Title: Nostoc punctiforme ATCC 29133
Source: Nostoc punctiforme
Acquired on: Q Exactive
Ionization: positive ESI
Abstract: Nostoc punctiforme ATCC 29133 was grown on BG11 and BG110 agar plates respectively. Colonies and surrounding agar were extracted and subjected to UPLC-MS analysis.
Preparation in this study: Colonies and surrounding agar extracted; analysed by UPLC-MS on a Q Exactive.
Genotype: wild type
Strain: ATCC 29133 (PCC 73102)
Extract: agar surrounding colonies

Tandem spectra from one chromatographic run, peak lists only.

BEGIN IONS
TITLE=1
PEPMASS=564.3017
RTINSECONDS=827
425.1910 999
425.6928 397
437.1910 366
438.1981 352
437.6925 180
311.2561 175
438.7006 146
270.0666 133
426.1934 99
365.1702 56
307.0853 54
424.1833 47
313.2720 44
312.2599 43
END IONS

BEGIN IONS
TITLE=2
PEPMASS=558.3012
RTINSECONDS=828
418.1835 999
431.1908 497
516.3544 479
418.6847 427
430.1831 375
431.6937 245
337.1575 216
430.6851 208
477.2763 172
517.3576 165
419.1858 150
476.2681 113
477.7783 112
476.7716 106
END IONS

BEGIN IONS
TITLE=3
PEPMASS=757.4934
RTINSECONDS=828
195.0022 999
563.5005 152
107.9667 80
585.4797 30
564.5027 24
755.4547 23
81.0704 18
717.0555 17
86.0605 16
196.0072 15
191.1936 14
86.0966 14
245.8484 14
118.8357 14
END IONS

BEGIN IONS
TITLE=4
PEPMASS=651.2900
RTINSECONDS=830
325.2719 999
184.0729 395
326.2746 231
107.9666 190
89.0598 102
155.0098 82
92.0468 39
437.3931 37
133.0852 35
229.0467 28
211.0371 22
343.0641 21
59.0497 21
86.0973 19
END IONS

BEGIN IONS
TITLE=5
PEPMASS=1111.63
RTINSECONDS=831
1111.6339 999
833.4084 150
857.4097 46
834.4119 44
92.0469 35
107.9669 20
311.2572 13
831.3921 13
567.2461 12
365.9690 11
END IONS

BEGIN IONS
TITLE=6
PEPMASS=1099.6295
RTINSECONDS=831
1099.6323 999
1097.6172 381
819.3939 136
820.4017 68
845.4080 28
843.3817 16
107.9669 16
286.1672 14
434.5137 13
END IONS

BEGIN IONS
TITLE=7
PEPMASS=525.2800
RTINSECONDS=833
525.2864 999
107.9668 886
288.9200 270
184.0721 247
104.1069 231
353.3026 159
377.0596 150
220.9338 134
157.0826 113
305.9097 87
483.1543 46
392.8541 43
90.9768 38
401.1862 37
END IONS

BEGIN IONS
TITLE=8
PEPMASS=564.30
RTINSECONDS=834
425.1911 999
437.1913 458
425.6927 418
438.1974 347
437.6927 213
311.2563 182
438.6997 145
270.0667 115
426.1948 110
365.1700 69
307.0854 59
424.1849 50
313.2719 46
312.2601 46
END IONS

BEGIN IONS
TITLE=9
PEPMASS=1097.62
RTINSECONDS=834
1097.6183 999
819.3909 119
820.4000 51
308.0533 16
499.5103 16
554.8607 15
817.3855 15
147.8340 14
511.9894 14
END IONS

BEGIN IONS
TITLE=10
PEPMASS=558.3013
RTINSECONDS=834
418.1834 999
431.1906 519
418.6851 509
516.3547 431
430.1835 393
431.6927 252
337.1573 211
430.6849 193
517.3572 177
419.1854 164
477.2776 139
358.1630 126
263.0587 122
477.7805 103
END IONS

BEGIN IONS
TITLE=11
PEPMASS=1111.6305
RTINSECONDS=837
1111.6337 999
833.4047 113
857.4127 56
834.4168 40
92.0462 23
858.4288 13
523.4128 13
107.9673 13
751.0734 12
983.4308 11
420.4442 10
401.7089 10
574.9719 10
319.1904 10
END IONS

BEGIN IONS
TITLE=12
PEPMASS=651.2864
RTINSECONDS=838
325.2720 999
184.0725 381
326.2757 228
107.9668 161
155.0093 66
92.0379 35
495.4042 34
437.3923 33
508.4060 28
86.0965 26
173.0204 24
291.0004 24
229.0456 23
120.0807 22
END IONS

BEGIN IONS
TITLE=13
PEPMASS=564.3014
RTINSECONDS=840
425.1909 999
437.1909 436
425.6927 390
438.1981 339
437.6930 227
311.2565 182
270.0663 132
438.7003 131
426.1938 93
307.0848 63
365.1706 54
424.1833 54
312.2594 48
313.2720 46
END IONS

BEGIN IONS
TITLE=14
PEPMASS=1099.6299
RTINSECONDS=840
1099.6320 999
1097.6183 306
819.3948 138
820.3969 88
845.4031 69
821.3953 18
107.9669 18
846.4020 14
843.3956 13
305.1398 10
291.6801 9
89.1021 9
END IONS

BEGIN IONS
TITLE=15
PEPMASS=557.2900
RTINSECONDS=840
418.1832 999
431.1906 469
516.3546 409
418.6849 361
430.1829 335
431.6926 193
337.1566 186
430.6850 148
477.2756 143
517.3577 131
476.2682 111
358.1624 97
499.2761 90
419.1867 84
END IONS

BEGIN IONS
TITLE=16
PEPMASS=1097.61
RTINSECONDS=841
1097.6182 999
819.3933 105
92.0393 31
107.9669 20
820.3989 17
843.4045 15
388.2140 13
337.2749 13
390.9576 12
179.9057 11
119.1319 11
522.1115 11
191.9153 11
END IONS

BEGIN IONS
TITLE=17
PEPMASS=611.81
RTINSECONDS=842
107.9667 999
355.0680 191
239.0952 102
356.0686 101
288.9205 98
92.0462 61
299.0609 54
157.0840 52
115.0865 40
192.9442 38
91.0581 36
86.0972 33
263.8918 29
339.2903 29
END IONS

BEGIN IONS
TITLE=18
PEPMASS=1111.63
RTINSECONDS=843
1111.6342 999
833.4122 135
857.4073 39
834.4194 34
92.0461 19
311.2559 9
959.7961 9
511.7259 9
709.8679 9
END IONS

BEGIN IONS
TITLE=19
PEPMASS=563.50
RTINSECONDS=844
425.1911 999
437.1910 524
438.1976 350
425.6925 286
311.2566 279
437.6926 233
365.1705 180
270.0663 159
307.0844 140
395.1801 93
344.1669 91
107.9670 91
313.2718 81
95.0857 75
END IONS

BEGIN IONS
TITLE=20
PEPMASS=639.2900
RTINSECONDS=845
313.2720 999
314.2738 214
107.9667 174
155.0094 142
386.8831 89
92.0385 47
311.2576 45
270.3139 42
313.2354 38
247.0563 37
350.8925 35
471.0252 31
89.0600 30
95.0856 30
END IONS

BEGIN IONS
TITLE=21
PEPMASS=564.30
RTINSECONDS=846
425.1911 999
425.6928 466
437.1911 420
438.1980 356
437.6925 211
311.2565 186
438.7010 129
270.0665 121
426.1945 85
365.1702 71
307.0847 62
424.1840 60
313.2717 54
344.1658 47
END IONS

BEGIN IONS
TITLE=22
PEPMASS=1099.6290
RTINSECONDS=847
1099.6320 999
1097.6183 357
819.3941 117
820.4042 57
845.4025 36
92.0467 18
844.3842 13
937.5908 11
936.5647 11
1034.3776 10
296.7227 10
107.9671 10
312.7982 10
322.8602 9
END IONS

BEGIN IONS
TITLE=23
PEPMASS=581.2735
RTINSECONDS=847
581.2758 999
107.9672 121
270.3142 118
435.3801 63
92.0461 42
492.8157 25
89.0602 24
421.8437 20
181.8217 19
394.4474 18
435.0417 18
80.9483 18
280.2996 18
355.2043 17
END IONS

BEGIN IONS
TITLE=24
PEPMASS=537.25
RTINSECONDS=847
184.0727 999
537.2493 831
104.1071 515
299.0611 139
107.9668 132
270.3141 77
497.3492 73
185.0763 67
285.2418 52
86.0968 49
518.3560 45
167.0553 42
439.3448 26
301.0576 25
END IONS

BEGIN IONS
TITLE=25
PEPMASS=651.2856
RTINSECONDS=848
325.2723 999
184.0726 497
107.9668 229
326.2769 181
155.0098 104
92.0463 101
437.3968 46
133.0853 43
496.4028 40
495.3996 39
291.0019 37
229.0470 35
89.0600 35
185.0773 27
END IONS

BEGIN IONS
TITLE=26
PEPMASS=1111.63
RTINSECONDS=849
1111.6346 999
833.4108 130
857.4100 47
834.4122 41
92.0465 38
858.4114 15
107.9667 13
409.0226 9
433.3689 8
938.2250 8
302.3334 8
142.0464 8
302.6970 7
197.0252 7
END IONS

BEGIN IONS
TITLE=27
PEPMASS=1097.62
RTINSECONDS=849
1097.6191 999
819.3968 161
92.0392 39
820.4019 20
843.4030 20
107.9668 16
311.2562 16
935.5623 12
926.6902 12
844.8536 12
1069.1440 11
685.8184 11
119.9176 11
100.0563 10
END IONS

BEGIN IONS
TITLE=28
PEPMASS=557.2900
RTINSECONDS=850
418.1836 999
431.1907 486
516.3550 400
418.6853 390
430.1836 350
431.6928 194
337.1570 180
430.6848 170
477.2772 157
517.3577 130
476.2685 117
358.1627 105
476.7717 98
419.1861 86
END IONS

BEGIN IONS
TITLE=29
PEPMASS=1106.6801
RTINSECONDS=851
311.2566 999
335.2573 671
571.4705 243
261.2198 227
145.0489 133
159.0643 103
127.0389 102
589.4746 88
312.2593 76
1023.6982 73
336.2588 67
218.1325 63
412.7102 62
97.0287 61
END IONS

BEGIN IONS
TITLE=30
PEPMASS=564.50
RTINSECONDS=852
425.1912 999
425.6925 465
437.1912 457
438.1979 351
311.2564 205
438.6999 189
270.0667 177
437.6928 174
307.0850 166
365.1708 157
426.1932 149
344.1649 108
312.2603 69
395.1816 58
END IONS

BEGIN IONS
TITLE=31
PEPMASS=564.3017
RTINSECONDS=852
425.1913 999
425.6930 438
437.1914 409
438.1983 395
437.6929 222
311.2567 195
438.7003 152
270.0660 108
426.1932 108
365.1703 62
307.0855 57
395.1822 45
424.1818 43
312.2596 41
END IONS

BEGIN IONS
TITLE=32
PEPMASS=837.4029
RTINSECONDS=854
837.4051 999
107.9669 193
92.0470 98
625.3835 50
328.3946 48
429.8367 48
231.8191 48
634.3370 47
86.0965 46
398.1820 43
END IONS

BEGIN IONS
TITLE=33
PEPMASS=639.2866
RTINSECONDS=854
313.2721 999
314.2754 218
107.9666 163
155.0094 129
288.9207 68
92.0462 55
311.2576 37
173.0208 32
89.0601 28
386.8875 27
157.0826 26
637.7254 25
98.9842 25
449.2689 23
END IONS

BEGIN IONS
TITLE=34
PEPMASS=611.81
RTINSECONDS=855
107.9668 999
355.0682 164
157.0833 86
239.0941 75
356.8812 44
288.9207 42
115.0864 34
339.2869 33
299.0601 32
120.0803 32
356.0716 31
192.9443 28
462.8155 28
285.0093 27
END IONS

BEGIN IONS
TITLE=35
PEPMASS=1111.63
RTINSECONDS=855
1111.6340 999
833.4112 140
857.4166 49
834.4141 33
107.9671 12
337.2732 10
1109.6210 10
731.5161 9
912.1034 7
558.4841 7
280.7272 7
83.9575 6
END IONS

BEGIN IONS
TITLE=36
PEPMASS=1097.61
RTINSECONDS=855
1097.6177 999
819.3944 137
843.3957 46
820.3997 39
935.5705 19
311.2573 17
107.9668 17
844.3950 14
312.2619 12
1028.7804 12
643.8915 11
177.1946 10
276.8636 9
494.9565 9
END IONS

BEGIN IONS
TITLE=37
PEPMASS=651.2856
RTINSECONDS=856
325.2719 999
184.0727 459
326.2753 240
107.9666 184
155.0102 106
649.3386 98
120.0806 80
185.0760 72
437.3945 65
495.4019 38
229.0466 36
509.4144 34
435.3782 29
211.1433 27
END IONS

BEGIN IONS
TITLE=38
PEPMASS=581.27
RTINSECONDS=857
581.2751 999
107.9665 108
120.0808 32
474.0288 24
313.8914 23
435.3782 23
437.3996 19
156.9901 17
299.1386 17
END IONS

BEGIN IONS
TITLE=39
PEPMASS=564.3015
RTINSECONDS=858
425.1913 999
425.6930 398
437.1912 378
438.1980 375
437.6930 193
311.2565 172
438.7005 151
270.0665 119
426.1944 100
307.0845 69
365.1702 60
424.1832 59
344.1651 45
313.2713 38
END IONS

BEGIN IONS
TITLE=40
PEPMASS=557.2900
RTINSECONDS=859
418.1833 999
431.1906 486
418.6852 346
430.1834 325
516.3547 310
337.1573 166
477.2765 150
430.6850 138
431.6926 117
358.1625 107
517.3575 97
476.2695 95
499.2766 90
419.1862 82
END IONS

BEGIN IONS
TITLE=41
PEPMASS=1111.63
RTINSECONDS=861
1111.6340 999
833.4114 137
857.4104 49
834.4094 42
858.4115 14
311.2577 11
773.5167 10
859.4343 10
338.2744 9
496.0156 8
558.1393 8
574.4897 8
217.7525 7
612.4360 7
END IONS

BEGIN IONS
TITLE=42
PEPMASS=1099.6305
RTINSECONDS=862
1099.6322 999
1097.6176 363
819.3924 151
820.3950 89
845.4086 44
821.4007 14
843.3923 14
107.9667 13
846.4155 12
844.4031 9
719.1225 8
END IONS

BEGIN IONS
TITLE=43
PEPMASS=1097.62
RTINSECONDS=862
1097.6191 999
819.3965 115
843.3925 48
311.2578 32
820.3979 31
844.4061 16
107.9670 14
718.2219 10
509.1514 9
123.1172 9
400.4673 9
288.7171 9
375.3755 9
230.1645 8
END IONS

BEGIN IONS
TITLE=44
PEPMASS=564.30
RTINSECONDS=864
425.1910 999
437.1909 431
425.6927 395
438.1980 344
437.6925 208
311.2563 157
438.6996 137
270.0661 97
426.1927 90
307.0840 72
365.1702 71
424.1842 46
313.2718 45
312.2599 38
END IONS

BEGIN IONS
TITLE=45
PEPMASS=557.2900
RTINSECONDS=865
418.1835 999
431.1908 461
418.6850 415
430.1832 324
516.3542 284
337.1573 187
431.6923 162
430.6857 155
477.2762 149
499.2777 96
476.2692 94
517.3585 91
104.1071 86
263.0585 84
END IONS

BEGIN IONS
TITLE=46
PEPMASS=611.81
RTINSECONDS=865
107.9668 999
355.0686 119
115.0868 81
356.8814 76
356.0689 73
239.0937 41
120.0804 40
91.0575 37
288.9204 35
157.0828 35
92.0470 35
339.2889 33
192.9444 27
358.0689 25
END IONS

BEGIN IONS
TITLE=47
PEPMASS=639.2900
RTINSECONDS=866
313.2724 999
314.2755 227
107.9667 111
155.0093 106
311.2560 39
469.1839 37
637.3942 34
386.8874 28
173.0201 27
508.8059 20
291.0022 20
98.9843 19
104.1069 17
73.0290 16
END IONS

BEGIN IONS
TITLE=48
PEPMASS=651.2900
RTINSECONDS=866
325.2723 999
184.0727 527
107.9667 249
326.2750 217
155.0100 106
120.0808 105
509.4174 79
495.4052 37
185.0765 37
437.3953 37
92.0463 33
251.2353 33
83.0862 31
211.1432 31
END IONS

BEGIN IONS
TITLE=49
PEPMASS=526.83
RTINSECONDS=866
107.9668 999
525.2872 500
288.9202 190
220.9340 94
353.3029 81
338.8686 73
92.0470 42
422.8210 39
133.0856 36
89.0598 35
123.9403 32
255.0718 30
377.0586 29
90.9767 28
END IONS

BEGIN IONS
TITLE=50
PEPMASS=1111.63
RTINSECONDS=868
1111.6343 999
833.4096 140
857.4144 57
834.4108 47
773.5228 10
858.4136 9
311.2555 8
337.2708 8
861.0880 7
257.0086 7
574.4927 6
243.8624 6
312.2640 6
566.0725 6
END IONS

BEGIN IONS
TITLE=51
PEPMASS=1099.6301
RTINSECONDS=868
1099.6321 999
1097.6173 340
819.3929 125
820.3983 74
845.4112 36
92.0387 16
843.3881 12
107.9669 10
775.5295 10
846.4125 9
821.4025 9
844.3915 8
936.5816 8
657.3484 8
END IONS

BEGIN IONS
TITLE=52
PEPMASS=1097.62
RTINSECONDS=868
1097.6185 999
819.3950 159
843.3988 48
311.2563 29
820.4025 28
92.0462 26
935.5663 17
574.4955 17
312.2615 11
145.0491 11
844.3903 10
338.2751 10
588.8084 10
407.1427 9
END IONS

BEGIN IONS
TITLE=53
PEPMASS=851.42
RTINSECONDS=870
851.4196 999
107.9673 250
437.3934 67
756.0223 64
207.9216 62
241.0478 53
END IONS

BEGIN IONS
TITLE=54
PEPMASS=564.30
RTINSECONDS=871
425.1912 999
425.6929 466
437.1912 443
438.1981 348
437.6927 216
311.2567 177
438.7011 129
270.0667 121
426.1945 112
307.0844 67
424.1844 64
365.1696 62
313.2706 45
344.1660 43
END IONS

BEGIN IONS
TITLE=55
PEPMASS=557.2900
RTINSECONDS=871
418.1833 999
431.1906 495
418.6852 360
430.1834 354
516.3547 228
337.1571 201
431.6927 174
430.6846 174
477.2761 143
358.1626 117
499.2775 110
104.1069 96
419.1858 93
263.0586 87
END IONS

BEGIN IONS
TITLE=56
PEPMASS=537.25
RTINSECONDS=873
184.0726 999
537.2495 774
104.1070 593
299.0602 117
107.9668 106
497.3455 77
518.3576 69
185.0765 62
86.0968 48
167.0553 39
105.1106 37
300.0614 35
299.1219 34
519.3624 32
END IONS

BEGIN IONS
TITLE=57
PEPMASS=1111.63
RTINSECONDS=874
1111.6342 999
833.4104 142
857.4086 54
834.4188 37
92.0390 23
311.2575 10
858.4201 10
107.9669 7
1049.5181 7
831.4029 7
773.5169 7
1025.4054 7
304.2238 6
145.0501 6
END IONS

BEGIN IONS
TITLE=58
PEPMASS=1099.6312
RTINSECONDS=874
1099.6322 999
1097.6167 337
819.3947 142
820.3943 59
845.4103 32
937.5670 10
843.3969 10
107.9669 10
821.4072 8
949.4008 8
846.4151 7
717.4299 7
146.0760 5
END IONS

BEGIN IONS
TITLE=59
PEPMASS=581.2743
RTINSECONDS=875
581.2754 999
107.9669 152
435.3774 63
430.0418 40
492.8168 37
475.0200 25
500.3915 22
466.8127 20
474.8584 19
330.1849 17
288.9124 16
181.1245 15
END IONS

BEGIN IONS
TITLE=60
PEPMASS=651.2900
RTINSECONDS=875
325.2725 999
184.0727 530
107.9667 255
326.2753 229
509.4163 109
155.0098 91
185.0762 90
495.4012 70
464.8222 37
437.3958 33
173.0198 26
510.4165 26
89.0599 22
229.0467 21
END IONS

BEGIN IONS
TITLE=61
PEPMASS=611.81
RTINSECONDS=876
107.9667 999
355.0684 265
356.8794 150
356.0686 136
288.9203 101
441.8592 100
239.0939 91
374.8914 90
192.9435 89
357.0657 79
299.0591 67
115.0864 59
373.0766 32
351.2990 31
END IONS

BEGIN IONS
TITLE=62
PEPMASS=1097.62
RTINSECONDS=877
1097.6188 999
819.3967 154
843.3953 44
820.3978 43
817.3829 14
844.4053 13
845.4058 13
311.2584 12
337.2746 12
573.4815 9
1013.4072 8
295.2473 7
326.1602 7
END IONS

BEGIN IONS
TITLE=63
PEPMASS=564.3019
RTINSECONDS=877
425.1913 999
425.6928 439
438.1984 411
437.1912 379
437.6927 248
311.2565 191
438.7003 159
270.0664 134
426.1941 98
365.1703 77
307.0853 52
313.2712 50
312.2599 47
424.1837 45
END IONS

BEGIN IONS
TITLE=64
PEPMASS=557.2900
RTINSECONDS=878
418.1833 999
431.1906 491
418.6852 408
430.1837 369
337.1570 224
430.6856 214
516.3544 194
431.6923 161
477.2760 157
499.2769 115
358.1628 99
476.2690 94
263.0584 86
104.1070 83
END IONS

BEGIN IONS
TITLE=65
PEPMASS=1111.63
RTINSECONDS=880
1111.6345 999
833.4122 145
857.4085 50
834.4091 38
311.2571 19
858.4142 18
773.5148 10
337.2730 8
574.4859 8
859.4284 6
107.9669 6
835.4052 6
END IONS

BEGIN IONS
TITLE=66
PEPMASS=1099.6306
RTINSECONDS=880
1099.6328 999
1097.6179 398
819.3931 143
820.4005 66
845.4123 54
843.3971 28
846.4169 25
844.4045 18
775.5295 10
937.5833 10
821.4005 9
935.5752 9
107.9670 7
163.0909 5
END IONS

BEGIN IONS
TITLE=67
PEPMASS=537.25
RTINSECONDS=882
184.0727 999
537.2491 771
104.1070 598
430.0412 182
299.0601 115
107.9666 101
185.0768 83
518.3591 81
497.3469 71
245.8956 57
300.0604 43
456.0215 34
120.0805 21
86.0967 20
END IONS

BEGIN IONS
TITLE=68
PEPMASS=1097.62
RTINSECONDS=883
1097.6184 999
819.3950 129
843.3918 46
820.3972 38
935.5794 17
107.9669 13
574.4867 13
311.2581 11
844.3956 10
337.2721 9
817.3840 9
338.2752 8
312.2611 8
573.4893 7
END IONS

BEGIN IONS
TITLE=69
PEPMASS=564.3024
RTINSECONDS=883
425.1913 999
425.6928 435
437.1911 421
438.1985 336
437.6928 232
311.2566 176
438.7005 150
270.0667 114
426.1945 108
365.1704 66
344.1648 59
307.0849 58
313.2723 52
424.1841 44
END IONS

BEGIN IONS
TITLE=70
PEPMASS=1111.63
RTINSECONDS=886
1111.6344 999
833.4102 141
857.4094 48
834.4157 40
858.4176 21
311.2572 16
312.2603 9
773.5118 7
338.2721 5
END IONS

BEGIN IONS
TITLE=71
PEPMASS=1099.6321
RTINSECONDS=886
1099.6320 999
1097.6177 320
819.3946 165
820.3969 66
845.4048 42
843.3948 21
846.4094 17
92.0395 13
821.4033 10
107.9666 9
937.5769 9
509.1467 7
775.5269 7
844.4224 7
END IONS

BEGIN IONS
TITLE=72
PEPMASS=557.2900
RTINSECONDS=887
418.1833 999
431.1905 439
418.6850 358
430.1830 303
431.6919 183
337.1571 174
430.6854 169
516.3547 137
477.2763 126
499.2770 120
476.2691 100
104.1070 96
263.0588 95
358.1622 94
END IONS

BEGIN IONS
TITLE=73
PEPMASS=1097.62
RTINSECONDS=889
1097.6187 999
819.3946 113
843.3991 44
820.4030 37
935.5751 21
92.0457 13
312.2614 12
337.2720 12
311.2573 12
844.3943 11
575.4915 10
574.4896 10
107.9670 9
338.2743 7
END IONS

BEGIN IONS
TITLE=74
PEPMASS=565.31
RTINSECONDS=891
425.1913 999
425.6929 499
438.1983 373
437.1913 367
438.7006 195
437.6930 158
426.1937 141
270.0667 120
563.5016 107
311.2568 104
365.1703 78
439.2004 69
307.0848 63
313.2724 55
END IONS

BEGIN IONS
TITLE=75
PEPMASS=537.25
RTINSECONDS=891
184.0726 999
537.2492 755
104.1070 633
299.0597 97
107.9666 82
192.9393 79
518.3578 72
185.0764 69
497.3493 50
167.0547 42
86.0966 41
260.9263 41
430.0402 39
300.0615 37
END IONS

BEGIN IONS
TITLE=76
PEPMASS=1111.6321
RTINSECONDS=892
1111.6348 999
833.4094 150
857.4125 56
834.4161 53
92.0464 19
858.4085 17
311.2581 17
773.5132 14
312.2606 9
337.2723 6
859.4272 6
831.3921 6
706.9046 5
END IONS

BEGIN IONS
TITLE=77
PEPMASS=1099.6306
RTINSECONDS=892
1099.6328 999
1097.6199 337
819.3948 142
820.3961 63
845.4092 46
843.3961 21
107.9671 10
937.5845 9
844.4003 9
821.4050 8
846.4161 7
773.5152 7
936.5846 7
680.4859 6
END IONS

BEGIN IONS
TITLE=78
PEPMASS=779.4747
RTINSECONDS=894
198.9734 999
779.4727 609
591.5326 402
589.5149 212
92.0472 99
107.9669 87
590.5153 85
83.0858 55
234.8961 47
744.3530 44
494.0190 41
96.0891 39
85.1011 39
606.5538 39
END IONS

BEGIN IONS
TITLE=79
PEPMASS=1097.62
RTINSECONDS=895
1097.6191 999
819.3931 111
820.3979 44
843.4006 35
311.2591 26
312.2610 11
338.2765 11
337.2740 11
844.4008 11
935.5644 9
845.4062 9
936.5774 8
573.4864 7
574.4867 6
END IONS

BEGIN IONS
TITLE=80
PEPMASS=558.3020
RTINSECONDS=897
418.1835 999
431.1908 519
418.6852 468
430.1833 323
431.6925 268
499.2776 195
337.1574 183
477.2768 171
104.1070 161
430.6848 156
419.1872 123
516.3545 94
107.9669 88
358.1630 88
END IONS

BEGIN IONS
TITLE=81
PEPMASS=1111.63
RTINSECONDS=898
1111.6342 999
833.4093 141
857.4102 47
834.4135 46
858.4201 23
92.0466 19
311.2574 14
831.3945 14
773.5217 8
574.4890 8
859.4316 8
523.1597 7
338.2754 5
774.5180 5
END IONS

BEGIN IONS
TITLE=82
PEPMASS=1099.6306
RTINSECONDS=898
1099.6327 999
1097.6195 358
819.3943 150
820.4025 55
845.4158 40
937.5822 22
846.4144 21
821.3992 17
92.0466 9
657.3452 8
843.4008 8
844.3951 8
107.9668 5
755.8481 5
END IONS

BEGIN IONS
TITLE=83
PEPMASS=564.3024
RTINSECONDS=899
425.1912 999
425.6927 504
438.1981 401
437.1911 400
437.6926 218
311.2564 215
438.7002 147
426.1947 124
270.0668 98
365.1704 89
95.0857 61
307.0847 57
313.2714 55
312.2592 46
END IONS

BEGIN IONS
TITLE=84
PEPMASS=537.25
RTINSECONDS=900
184.0726 999
537.2494 666
104.1070 610
299.0602 99
107.9669 86
518.3568 67
185.0765 56
497.3492 44
86.0965 43
300.0602 37
105.1101 32
301.0580 32
167.0551 32
285.2404 28
END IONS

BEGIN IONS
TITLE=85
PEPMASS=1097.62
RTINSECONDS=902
1097.6173 999
819.3934 138
843.3940 45
820.3950 38
92.0461 29
311.2573 28
312.2610 19
337.2719 18
845.4057 17
935.5759 9
574.4894 8
1095.6177 7
107.9672 6
350.6620 6
END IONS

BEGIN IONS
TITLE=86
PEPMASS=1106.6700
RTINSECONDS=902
311.2565 999
335.2563 646
571.4702 247
261.2208 222
145.0490 185
92.0464 141
312.2618 135
97.0287 134
159.0650 133
337.2700 124
127.0389 111
336.2614 110
163.0604 103
573.4875 100
END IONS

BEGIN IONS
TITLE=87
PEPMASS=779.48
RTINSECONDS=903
198.9735 999
779.4775 590
591.5325 469
107.9668 148
589.5156 121
92.0469 67
109.1012 58
590.5197 51
83.0860 45
605.5402 44
95.0857 39
596.0780 39
79.0990 36
523.2429 36
END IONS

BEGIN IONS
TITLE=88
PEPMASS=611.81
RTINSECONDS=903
107.9668 999
355.0683 131
192.9434 78
115.0864 77
356.8794 60
299.0593 55
92.0396 39
239.0943 31
351.2980 29
356.0684 27
357.0699 24
285.0084 23
339.2872 23
288.9192 22
END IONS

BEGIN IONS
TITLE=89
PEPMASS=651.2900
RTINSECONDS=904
325.2720 999
184.0726 877
107.9667 314
326.2754 291
509.4186 162
185.0769 135
155.0099 99
495.4036 72
95.0860 46
291.0031 38
510.4258 36
173.0206 36
213.1476 33
121.1012 33
END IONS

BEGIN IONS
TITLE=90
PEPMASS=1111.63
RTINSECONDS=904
1111.6339 999
833.4105 141
834.4144 50
857.4140 43
858.4160 20
574.4900 17
859.4235 15
311.2578 13
312.2595 7
831.3966 6
1109.6337 6
773.5284 5
END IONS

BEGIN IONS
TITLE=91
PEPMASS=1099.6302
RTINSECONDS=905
1099.6323 999
1097.6200 310
819.3940 142
820.3970 59
845.4135 36
843.3932 16
846.4079 15
107.9665 13
775.5314 8
509.1507 8
844.3988 7
937.5838 7
935.5640 7
657.3440 7
END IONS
